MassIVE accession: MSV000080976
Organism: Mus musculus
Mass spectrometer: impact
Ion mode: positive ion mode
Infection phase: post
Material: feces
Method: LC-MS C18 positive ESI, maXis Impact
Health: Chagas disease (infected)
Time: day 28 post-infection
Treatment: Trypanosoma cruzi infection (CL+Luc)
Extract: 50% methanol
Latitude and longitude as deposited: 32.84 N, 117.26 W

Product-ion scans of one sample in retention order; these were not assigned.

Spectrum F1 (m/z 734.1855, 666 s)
117.095:16
157.126:12
175.137:12
389.254:11
419.263:11
424.274:11
438.292:14
447.297:13
453.295:15
467.313:13
482.317:12
505.335:11
621.417:12
679.462:14
687.141:21
687.473:12
716.155:11
730.830:65
731.166:100
731.500:60
731.836:29
732.166:11

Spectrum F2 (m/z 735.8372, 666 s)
99.084:4
117.095:5
175.137:4
389.252:5
395.256:4
409.268:4
419.265:5
424.276:6
438.290:5
447.294:6
453.295:6
467.311:6
482.316:6
496.333:4
505.335:4
511.337:5
621.418:4
679.460:4
687.140:5
709.471:5
716.490:4
735.838:100

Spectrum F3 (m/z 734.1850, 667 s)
117.095:32
157.127:18
175.136:24
419.264:17
424.276:21
438.290:19
447.296:23
453.296:21
477.304:18
482.316:17
511.337:19
563.376:19
621.418:17
679.458:22
686.808:26
687.140:29
687.475:17
709.472:21
730.832:73
731.168:100
731.500:67
731.835:36

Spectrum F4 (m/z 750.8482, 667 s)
117.095:6
175.136:4
389.252:5
405.249:4
409.271:5
417.267:6
438.290:5
446.288:6
447.295:6
467.311:5
475.309:7
475.809:4
496.334:5
504.331:7
505.334:5
533.351:5
562.371:4
563.378:4
621.419:5
679.461:5
737.501:5
750.848:100

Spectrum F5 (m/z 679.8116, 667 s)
99.085:26
117.095:75
157.108:22
157.126:30
175.137:57
186.128:26
233.179:40
313.202:24
331.212:28
371.242:23
380.249:41
389.254:74
409.270:59
438.291:64
447.295:100
467.312:65
496.333:52
505.337:83
525.353:34
554.373:22
563.378:82
621.420:83

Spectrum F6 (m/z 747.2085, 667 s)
117.095:100
175.137:80
233.178:52
388.246:53
389.253:70
409.268:64
417.269:80
438.291:68
446.287:83
447.295:77
467.312:64
475.307:82
496.332:55
504.328:82
505.337:76
533.350:55
563.376:70
621.420:62
679.462:73
695.456:51
737.500:70
745.507:73

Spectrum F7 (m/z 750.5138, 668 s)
99.085:3
117.095:5
175.137:4
389.252:4
405.247:3
409.269:3
417.267:4
438.291:4
446.288:5
447.296:5
467.313:4
475.310:4
504.329:4
505.335:4
533.349:4
562.371:3
563.379:3
621.420:4
679.461:4
695.455:3
737.503:5
750.514:100

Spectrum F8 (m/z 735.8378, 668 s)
117.095:4
175.138:4
395.255:3
409.271:4
419.263:4
424.275:5
438.291:4
447.297:5
453.296:5
467.311:5
482.317:5
496.333:3
505.338:4
511.336:4
540.359:4
563.379:3
621.421:3
651.432:3
679.463:5
687.139:4
709.472:4
735.839:100

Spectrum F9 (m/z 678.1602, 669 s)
117.095:96
175.137:74
186.127:33
233.180:35
380.249:50
389.253:81
409.269:70
409.772:34
438.292:83
438.794:32
447.296:93
467.311:66
467.812:37
496.332:63
505.338:87
525.352:38
563.378:67
621.419:53
674.702:100
674.951:96
675.202:61
675.456:40

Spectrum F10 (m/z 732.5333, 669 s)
117.095:73
157.126:46
175.136:55
389.255:46
395.255:64
409.271:54
419.263:49
424.275:63
438.290:61
447.293:59
453.297:70
467.312:59
482.316:66
496.334:50
505.335:57
511.337:65
540.360:57
621.418:51
651.431:46
679.460:64
709.472:54
730.831:100

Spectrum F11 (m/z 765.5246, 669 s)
99.085:5
117.095:11
175.136:7
389.251:5
409.271:7
410.261:6
438.292:8
439.281:9
447.296:8
467.311:6
468.302:8
497.321:7
505.336:5
525.352:5
526.345:8
555.364:7
563.375:6
621.417:5
679.458:6
681.442:5
737.500:7
765.524:100

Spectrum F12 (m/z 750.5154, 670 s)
117.095:5
175.137:4
389.255:4
405.250:3
409.270:5
417.267:4
438.292:4
446.289:4
447.296:5
467.314:3
475.310:4
496.333:3
504.332:4
505.335:5
533.352:4
562.372:3
563.379:4
621.422:4
679.462:4
695.458:3
737.506:5
750.516:100

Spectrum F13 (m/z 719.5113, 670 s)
117.096:13
175.137:8
380.250:7
402.266:7
433.277:7
438.291:8
447.298:8
460.305:7
467.312:8
489.326:9
505.338:8
563.380:8
621.421:8
679.464:8
701.481:17
701.815:17
702.149:7
716.157:68
716.493:100
716.826:65
717.163:35
717.496:15

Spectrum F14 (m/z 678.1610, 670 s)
117.095:72
157.127:27
175.137:49
233.178:26
313.202:25
380.251:41
389.254:57
409.271:61
438.292:61
438.795:24
447.297:77
467.312:60
496.334:44
505.336:65
525.355:32
525.856:24
563.377:61
621.423:48
674.703:94
674.954:100
675.205:72
675.455:32

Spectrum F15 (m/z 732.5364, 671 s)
117.095:95
175.138:78
389.254:61
395.254:71
409.271:78
419.265:62
424.277:87
438.292:74
447.297:85
453.298:89
467.312:80
482.318:100
496.335:64
505.339:74
511.341:74
540.363:60
621.421:84
651.432:65
679.464:72
687.141:58
709.474:71
730.834:67

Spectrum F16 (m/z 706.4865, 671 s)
117.095:7
380.249:7
389.254:9
409.270:9
409.774:5
438.292:10
447.295:10
467.311:9
496.337:8
505.337:7
563.380:9
621.419:8
679.462:9
686.807:65
687.141:59
687.477:35
687.810:18
702.821:16
703.154:8
703.232:8
703.483:9
706.489:100

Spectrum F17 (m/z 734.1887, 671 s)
117.096:100
175.137:85
389.254:56
409.272:55
419.266:66
424.276:91
438.291:65
447.296:70
453.298:83
467.314:69
477.307:59
482.319:77
496.335:55
505.339:70
511.339:64
540.360:61
563.378:61
593.390:60
621.424:62
651.432:63
679.461:73
709.475:73

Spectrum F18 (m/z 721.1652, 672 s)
117.096:5
175.137:4
380.251:4
389.256:4
409.272:4
431.283:6
433.281:5
438.292:4
447.297:5
460.305:5
467.313:4
489.325:4
496.334:4
505.337:4
518.349:5
563.382:4
621.423:4
665.448:4
679.463:5
701.480:7
701.818:5
721.165:100

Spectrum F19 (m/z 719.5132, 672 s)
117.096:27
175.137:20
402.264:17
409.270:20
431.284:17
433.283:21
438.293:18
447.297:19
460.304:17
467.312:18
489.327:21
491.323:21
505.339:20
518.348:18
563.380:22
621.422:19
665.447:20
679.464:21
716.159:68
716.493:100
716.830:67
717.161:31

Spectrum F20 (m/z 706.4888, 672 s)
117.095:8
175.137:5
380.249:6
389.255:9
409.271:7
438.292:11
447.297:10
467.313:11
496.335:9
496.836:6
505.339:8
563.381:7
621.421:8
679.464:9
686.808:42
687.142:37
687.477:26
687.810:10
702.822:8
703.231:5
703.480:6
706.489:100

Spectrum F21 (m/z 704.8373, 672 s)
117.095:4
175.137:4
389.255:5
409.271:4
438.292:4
447.297:6
467.313:4
496.335:5
505.337:5
525.355:4
563.379:4
621.423:5
679.465:6
686.809:17
687.143:14
687.475:7
701.484:61
701.818:100
702.152:64
702.487:31
702.821:13
703.155:4

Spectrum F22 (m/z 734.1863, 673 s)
117.095:100
175.137:74
233.179:52
389.255:65
409.270:60
419.263:64
424.275:62
438.290:64
447.295:61
453.297:79
467.313:63
482.317:73
496.333:50
505.335:62
511.337:66
535.347:52
540.361:50
563.376:60
621.421:63
651.430:49
679.463:69
709.471:69

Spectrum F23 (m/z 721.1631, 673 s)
117.095:5
373.242:3
389.252:4
402.261:4
409.271:4
431.281:5
433.280:5
438.290:4
447.295:5
460.305:5
467.314:5
489.324:5
491.322:4
496.333:4
505.337:4
518.347:4
563.378:4
621.420:3
665.446:4
679.463:5
701.484:4
721.164:100

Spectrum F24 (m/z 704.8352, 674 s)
175.137:5
380.250:5
389.252:8
409.270:8
438.291:8
447.296:10
467.313:8
496.332:9
505.336:8
525.353:5
554.373:4
563.378:8
621.420:8
679.464:10
686.807:18
687.140:15
687.476:8
701.482:63
701.815:100
702.150:65
702.484:33
702.818:13

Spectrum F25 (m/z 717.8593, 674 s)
117.095:74
175.137:44
375.238:45
389.254:47
402.262:56
409.270:55
431.282:70
433.279:61
438.293:59
447.296:68
460.304:66
467.312:58
489.325:65
491.321:45
496.333:44
505.336:48
563.377:53
607.405:46
621.419:52
665.446:47
679.464:69
716.156:100

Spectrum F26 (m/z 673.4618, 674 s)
99.085:29
108.090:27
115.079:38
117.095:100
133.090:32
137.112:27
157.126:49
175.138:71
233.179:39
389.253:61
447.295:68
475.311:26
505.340:58
563.375:47
621.420:73
669.955:64
670.210:99
670.457:95
670.719:34
670.958:51
671.200:35
671.444:49

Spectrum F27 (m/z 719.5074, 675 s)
117.094:100
175.137:77
389.252:72
402.260:63
409.270:66
431.279:72
433.279:73
438.289:92
447.293:88
460.301:86
467.309:69
489.323:81
491.317:71
505.334:87
549.362:58
563.374:87
607.404:65
621.417:67
665.442:69
679.459:84
716.152:76
716.488:92

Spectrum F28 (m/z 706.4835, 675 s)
117.094:6
175.135:4
186.127:4
380.247:6
389.252:7
409.268:10
409.770:4
438.289:8
438.793:5
447.292:9
467.311:9
496.330:8
496.835:4
505.336:8
525.351:6
563.377:6
621.419:8
679.458:8
686.802:11
687.138:13
687.471:8
706.485:100

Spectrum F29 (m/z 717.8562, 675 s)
117.095:100
175.135:54
375.236:57
380.247:58
389.252:67
402.261:81
409.268:61
431.280:96
433.278:70
438.289:82
447.293:76
460.303:91
467.310:68
489.321:75
496.331:74
505.335:82
518.344:61
563.376:72
621.418:66
665.442:62
679.458:70
716.153:64

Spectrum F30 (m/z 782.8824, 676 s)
99.084:25
117.094:58
157.126:33
175.135:38
233.177:27
438.288:29
439.278:31
447.291:28
467.309:24
468.300:23
497.321:25
621.416:24
679.464:26
735.500:26
735.834:36
737.497:24
739.480:28
765.186:24
779.524:100
779.861:95
780.194:69
780.528:43

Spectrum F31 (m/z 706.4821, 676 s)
117.095:5
175.135:4
380.245:6
389.251:7
409.267:7
409.768:4
438.288:9
438.789:4
447.292:9
467.309:8
467.810:4
496.329:7
496.831:4
505.333:7
525.349:5
525.851:4
563.374:7
621.415:7
679.457:7
686.801:7
687.136:7
706.482:100

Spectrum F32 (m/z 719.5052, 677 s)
117.095:100
157.125:70
175.136:93
380.246:65
389.251:66
409.267:71
431.279:92
433.276:89
438.289:93
447.292:92
460.300:90
467.307:84
489.320:77
491.318:68
496.330:64
505.332:81
518.341:67
563.374:83
607.400:74
621.416:74
665.443:75
679.457:98

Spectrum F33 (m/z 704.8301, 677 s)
117.094:27
175.136:22
380.246:25
389.250:35
409.267:34
438.288:42
447.292:46
467.308:35
467.810:20
496.329:32
505.333:43
525.349:25
554.370:20
563.373:34
621.416:41
679.457:40
686.802:23
687.136:19
701.475:74
701.810:100
702.144:67
702.480:34

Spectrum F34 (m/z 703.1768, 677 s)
117.094:30
175.135:21
186.126:18
233.176:18
380.247:31
389.250:37
409.267:49
409.769:18
438.288:52
438.787:22
447.291:51
467.309:49
467.809:22
496.329:39
496.830:19
505.333:39
525.350:31
554.370:26
563.374:38
621.416:44
679.456:45
701.475:100

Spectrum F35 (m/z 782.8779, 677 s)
99.084:51
117.094:96
175.135:74
233.177:44
409.266:44
438.286:49
439.279:63
467.307:43
468.297:58
496.327:45
497.319:53
505.332:52
526.339:45
555.362:57
584.383:50
621.413:54
737.499:48
739.478:42
779.526:100
779.861:96
780.196:84
780.524:43

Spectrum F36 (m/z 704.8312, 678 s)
117.094:40
175.136:32
380.248:35
389.252:51
409.268:50
438.289:59
438.791:25
447.293:68
467.309:59
467.811:27
496.330:50
496.831:27
505.335:57
525.351:38
554.370:26
563.375:56
621.417:59
679.457:70
701.477:56
701.811:100
702.146:60
702.478:29

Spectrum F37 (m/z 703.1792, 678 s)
117.095:55
175.136:40
186.127:29
380.246:46
389.252:61
409.268:67
409.769:32
438.289:79
438.791:31
447.292:90
467.309:78
467.812:45
496.330:69
496.831:35
505.334:70
525.352:50
554.372:39
563.376:63
621.417:74
679.458:80
680.463:34
701.478:100

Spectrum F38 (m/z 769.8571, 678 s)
99.084:4
117.094:5
157.125:4
175.136:4
389.251:4
409.267:3
417.266:4
438.290:4
446.283:4
447.293:4
467.308:4
475.307:4
496.333:3
504.329:4
525.350:3
533.349:4
679.460:4
720.820:4
721.157:5
750.172:4
750.508:3
769.857:100

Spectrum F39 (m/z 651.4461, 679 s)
117.094:58
175.136:36
417.265:39
424.271:35
433.273:36
439.283:43
447.297:34
467.307:35
475.307:37
490.310:47
497.320:46
504.332:56
511.335:42
555.361:44
585.375:35
621.415:42
648.111:53
648.435:88
648.922:57
649.180:100
649.430:64
649.932:59

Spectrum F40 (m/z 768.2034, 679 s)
99.084:21
117.095:29
157.126:25
175.136:31
233.178:21
409.269:21
446.286:19
447.293:21
475.306:20
504.327:23
505.332:26
533.350:19
563.376:25
679.458:24
720.826:18
721.158:25
737.497:23
753.491:20
764.852:65
765.186:100
765.519:77
765.855:30

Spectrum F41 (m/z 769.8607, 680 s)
99.084:3
117.095:6
157.125:3
380.252:3
389.255:3
409.270:3
438.289:3
446.289:4
447.295:5
467.310:4
475.310:4
496.331:3
504.329:4
505.337:4
525.353:3
533.353:4
563.376:4
621.418:4
721.161:4
737.502:4
753.498:3
769.861:100

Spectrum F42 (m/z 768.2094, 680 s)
99.085:36
117.095:55
157.126:39
175.136:38
389.252:30
417.270:31
446.290:38
447.293:40
475.309:35
504.328:35
505.335:30
533.355:31
563.381:34
621.419:38
679.463:36
720.826:30
721.163:36
737.504:35
764.857:61
765.188:100
765.523:72
765.855:35

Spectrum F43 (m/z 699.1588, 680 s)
99.085:30
115.079:32
117.095:75
157.126:40
175.137:73
186.128:35
233.179:38
313.202:29
380.249:47
389.252:74
409.270:77
438.291:72
447.294:100
467.310:69
467.813:33
496.332:57
505.337:88
525.352:48
554.374:32
563.378:81
621.419:77
679.462:84

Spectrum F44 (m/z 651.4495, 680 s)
117.094:67
133.090:47
175.136:39
389.246:45
393.214:37
424.285:43
446.285:43
461.303:38
467.312:54
467.817:40
496.331:50
518.341:42
525.351:49
526.341:46
540.351:41
554.867:39
613.411:45
647.940:43
648.436:73
648.935:97
649.182:69
649.434:100

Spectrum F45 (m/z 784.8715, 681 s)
99.085:5
117.094:7
157.126:5
175.136:6
381.240:5
389.253:6
409.270:6
410.258:6
438.289:5
439.280:7
447.293:6
467.308:6
468.301:7
497.324:6
525.353:5
526.344:6
555.364:7
584.384:5
621.420:5
679.457:5
737.504:5
784.870:100

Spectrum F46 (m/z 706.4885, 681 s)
117.095:4
175.137:3
351.229:3
380.249:4
389.254:6
409.270:7
409.772:3
438.291:7
438.794:3
447.296:7
467.312:7
467.814:4
496.334:7
496.835:3
505.337:6
525.355:4
525.856:3
554.375:3
563.379:5
621.422:6
679.463:7
706.489:100

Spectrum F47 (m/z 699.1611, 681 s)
117.095:76
157.126:35
175.137:59
186.129:33
233.178:39
313.203:28
380.249:43
389.254:73
409.271:66
438.292:79
447.296:100
467.312:64
467.816:25
496.334:62
496.838:28
505.338:82
525.354:43
554.377:37
563.380:64
621.422:80
679.463:73
680.467:28

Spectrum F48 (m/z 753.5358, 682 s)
117.095:19
175.137:15
389.254:12
419.265:14
424.276:13
447.296:13
453.299:13
467.313:13
482.317:13
511.340:13
525.354:11
706.156:25
706.489:29
706.827:19
735.501:17
735.843:18
737.504:15
750.183:62
750.516:100
750.851:57
751.184:34
751.519:15

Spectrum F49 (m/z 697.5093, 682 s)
99.085:33
115.079:33
117.096:92
157.126:33
175.137:65
186.129:35
233.177:32
380.250:59
389.255:72
409.269:71
409.773:30
438.292:80
438.793:33
447.297:100
467.313:86
496.336:46
496.834:35
505.337:76
525.355:54
563.380:61
621.419:54
679.464:57

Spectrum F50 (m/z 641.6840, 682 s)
89.066:3
117.096:4
366.238:3
402.260:4
438.284:3
447.295:3
460.297:4
467.314:3
483.805:3
489.324:4
496.336:4
504.332:4
525.352:3
554.877:3
591.392:3
592.387:3
613.413:3
621.412:4
638.431:4
638.680:3
639.398:4
641.682:100

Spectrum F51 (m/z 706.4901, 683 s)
117.096:4
175.138:3
351.229:3
380.250:4
389.255:5
409.271:6
438.293:8
438.795:3
447.296:7
467.313:7
467.816:4
496.335:6
496.837:3
505.338:6
525.355:5
525.857:3
554.377:3
563.381:5
621.423:6
679.465:8
680.467:3
706.490:100

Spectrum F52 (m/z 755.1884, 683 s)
117.096:4
157.126:3
233.179:3
409.272:5
419.266:4
424.277:4
438.294:5
447.298:4
453.298:5
467.314:5
482.317:6
511.342:5
540.358:4
621.423:4
679.464:4
706.156:6
706.490:8
706.827:5
709.475:3
735.505:4
737.505:4
755.188:100

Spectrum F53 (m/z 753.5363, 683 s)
117.095:36
175.138:25
409.273:22
419.265:25
424.275:23
438.293:21
447.296:23
453.298:25
467.312:21
482.322:21
511.344:27
621.422:24
651.435:22
679.460:21
706.157:45
706.491:38
706.828:28
709.477:24
750.185:61
750.515:100
750.854:64
751.185:25

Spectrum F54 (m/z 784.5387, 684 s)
117.096:4
157.126:3
175.138:4
381.244:4
389.255:5
409.273:4
410.262:3
438.289:4
439.282:4
447.297:4
467.313:4
468.303:5
497.329:5
505.337:4
526.347:4
555.369:4
563.381:3
621.420:4
706.487:3
737.511:4
739.487:3
784.540:100

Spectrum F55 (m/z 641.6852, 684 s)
117.096:5
157.129:3
389.247:5
402.268:5
438.294:4
447.290:4
453.296:3
460.303:4
461.300:4
467.313:4
482.322:3
489.328:6
496.334:5
504.329:4
511.340:3
512.331:3
518.850:4
525.360:4
547.367:5
554.377:4
563.376:5
641.685:100

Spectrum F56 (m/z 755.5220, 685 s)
117.095:7
175.138:4
395.256:5
409.270:5
424.276:6
438.290:5
447.296:5
453.299:8
467.313:7
482.318:6
496.336:4
505.338:5
511.338:7
540.359:5
563.378:4
679.465:5
706.155:5
706.491:8
706.824:5
709.475:4
737.507:5
755.522:100

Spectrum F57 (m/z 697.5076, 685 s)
115.080:39
117.096:86
157.125:41
175.138:72
233.180:44
313.203:36
380.250:62
389.254:72
409.271:82
409.772:36
438.292:83
438.792:37
447.296:100
467.311:83
467.816:43
496.334:54
505.337:73
525.355:58
563.379:51
621.419:56
679.464:59
695.476:38

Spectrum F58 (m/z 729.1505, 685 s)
117.095:3
389.255:2
447.298:2
563.380:3
621.419:2
706.154:87
706.489:100
706.824:67
707.159:38
707.491:15
707.822:4
711.228:2
725.500:52
725.837:80
726.170:62
726.506:29
726.839:12
727.174:5
727.482:4

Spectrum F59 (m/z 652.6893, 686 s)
117.095:4
133.091:5
226.961:4
393.215:6
409.271:5
438.291:9
447.289:8
453.294:5
467.312:5
496.337:9
496.833:4
505.332:5
525.356:8
554.371:6
555.364:4
563.370:4
567.339:4
583.406:4
621.416:6
625.378:4
649.452:5
652.690:100

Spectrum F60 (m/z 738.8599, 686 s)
117.095:11
157.127:7
175.138:10
389.254:7
409.271:8
431.285:11
447.295:9
460.307:8
489.325:10
505.339:9
525.354:8
563.378:7
621.421:8
679.461:8
720.831:17
721.165:16
721.497:10
735.504:63
735.840:100
736.175:69
736.506:34
736.840:14

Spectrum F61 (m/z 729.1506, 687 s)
99.084:2
117.095:3
175.136:2
489.324:2
706.154:70
706.488:83
706.823:55
707.157:30
707.491:11
707.832:3
725.501:64
725.837:100
725.987:2
726.171:75
726.505:40
726.838:15
727.177:6
727.483:4

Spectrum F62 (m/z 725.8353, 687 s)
117.095:6
175.138:5
389.254:6
409.270:8
438.289:9
447.297:8
467.314:9
467.813:6
496.335:10
496.835:6
505.336:6
525.355:7
621.420:8
679.463:6
706.154:71
706.489:78
706.822:49
707.157:20
707.490:7
722.166:15
722.494:13
725.836:100

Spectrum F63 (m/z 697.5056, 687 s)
115.080:37
117.095:76
175.138:69
233.180:37
371.242:34
380.250:54
389.257:72
409.270:88
409.774:35
438.290:100
438.793:41
447.295:99
467.312:98
467.814:35
496.333:70
496.835:38
505.338:97
525.352:54
554.374:36
563.377:70
621.419:61
679.464:69
